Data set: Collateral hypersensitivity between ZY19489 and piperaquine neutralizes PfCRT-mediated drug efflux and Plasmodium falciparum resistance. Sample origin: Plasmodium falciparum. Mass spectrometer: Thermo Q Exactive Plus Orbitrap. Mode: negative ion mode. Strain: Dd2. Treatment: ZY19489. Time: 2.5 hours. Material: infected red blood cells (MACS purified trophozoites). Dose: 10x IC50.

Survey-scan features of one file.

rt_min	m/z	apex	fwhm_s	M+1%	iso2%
20.78	480.298	8.9e4	56	-	-
20.78	533.433	7.3e4	5	-	-
20.79	323.235	2.5e5	8	20	-
20.79	433.321	1.0e5	6	-	-
20.79	471.264	7.2e4	13	-	-
20.79	648.169	6.7e4	6	-	-
20.80	401.303	3.4e5	6	22	-
20.80	420.361	1.8e5	6	-	-
20.80	382.297	8.5e4	4	-	-
20.80	556.434	7.4e4	20	-	-
20.80	474.264	7.2e4	13	-	-
20.81	428.258	4.7e5	5	27	35
20.81	452.303	3.4e5	6	25	-
20.81	438.287	2.7e5	8	24	-
20.81	452.339	2.1e5	9	28	42
20.81	451.355	2.0e5	7	26	-
20.81	460.248	1.1e5	18	-	-
20.81	455.277	1.1e5	4	-	-
20.81	261.198	8.5e4	4	-	-
20.81	524.444	8.0e4	9	-	-
20.81	363.303	7.1e4	5	-	-
20.81	461.324	6.7e4	2	-	-
20.82	392.245	2.4e5	6	-	-
20.82	370.261	2.0e5	7	-	-
20.82	269.249	2.0e5	13	-	-
20.82	457.285	1.8e5	19	31	-
20.82	451.428	1.1e5	27	-	-
20.82	329.245	1.1e5	8	-	-
20.82	428.322	1.1e5	19	-	-
20.82	332.260	9.8e4	4	-	-
20.82	400.271	9.3e4	60	-	-
20.82	331.240	8.7e4	8	-	-
20.82	400.291	6.7e4	5	-	-
20.83	424.344	6.1e5	7	28	-
20.83	393.313	1.2e5	13	-	-
20.84	440.314	1.8e5	5	-	-
20.84	297.244	1.7e5	6	-	-
20.84	469.438	9.3e4	13	-	-
20.85	449.303	6.5e5	6	27	-
20.85	385.345	5.6e5	5	25	-
20.85	353.282	5.4e5	11	20	-
20.85	360.240	3.2e5	5	18	-
20.85	252.161	3.2e5	5	-	-
20.85	279.233	2.0e5	9	-	-
20.85	498.429	1.8e5	22	34	-
20.85	390.290	1.8e5	5	-	-
20.85	485.280	1.7e5	5	-	-
20.85	403.238	1.7e5	8	-	-
20.85	367.297	1.3e5	23	-	-
20.85	489.334	1.2e5	68	-	-
20.85	582.523	1.1e5	32	-	-
20.85	493.365	1.1e5	42	-	-
20.85	388.287	1.0e5	7	-	-
20.85	430.301	9.3e4	7	-	-
20.85	333.256	9.2e4	10	-	-
20.85	447.362	8.7e4	5	-	-
20.85	475.295	8.2e4	11	-	-
20.85	473.360	7.1e4	21	-	-
20.85	283.240	7.0e4	11	-	-
20.85	476.387	6.8e4	5	-	-
20.86	309.175	6.9e5	5	13	-
20.86	348.255	6.0e5	8	21	-
20.86	523.376	5.3e5	6	31	-
20.86	414.335	5.0e5	6	25	-
20.86	354.313	1.4e5	5	-	-
20.87	383.293	2.5e5	38	25	-
20.87	390.249	7.6e4	4	-	-
20.88	464.303	5.3e5	6	-	-
20.88	404.282	4.7e5	11	26	-
20.88	346.240	3.0e5	5	21	-
20.88	440.258	2.6e5	6	-	-
20.88	388.227	1.1e5	6	-	-
20.88	442.255	8.4e4	5	-	-
20.89	361.264	2.7e5	5	-	-
20.89	450.287	2.7e5	22	26	-
20.89	362.248	1.3e5	6	-	-
20.89	272.224	1.3e5	7	-	-
20.89	372.232	1.1e5	6	-	-
20.89	325.287	1.0e5	5	-	-
20.89	414.315	8.7e4	7	-	-
20.90	363.261	7.4e4	4	-	-
20.91	357.277	4.5e5	9	21	-
20.91	441.371	3.4e5	8	29	-
20.91	346.203	7.1e4	6	-	-
20.91	475.262	6.7e4	2	-	-
20.92	401.339	3.6e5	12	23	-
20.92	314.271	2.3e5	11	23	-
20.92	426.243	1.2e5	8	-	-
20.92	406.238	7.2e4	4	-	-
20.92	381.350	6.8e4	5	-	-
20.93	279.164	5.1e5	4	17	-
20.93	419.293	4.6e5	16	27	-
20.93	430.282	3.9e5	5	23	-
20.93	554.528	1.8e5	5	37	-
20.93	414.287	1.5e5	22	-	-
20.93	262.182	1.4e5	6	-	-
20.93	431.305	1.3e5	7	-	-
20.93	341.318	1.2e5	12	-	-
20.93	361.272	1.2e5	8	-	-
20.93	583.353	1.0e5	74	-	-
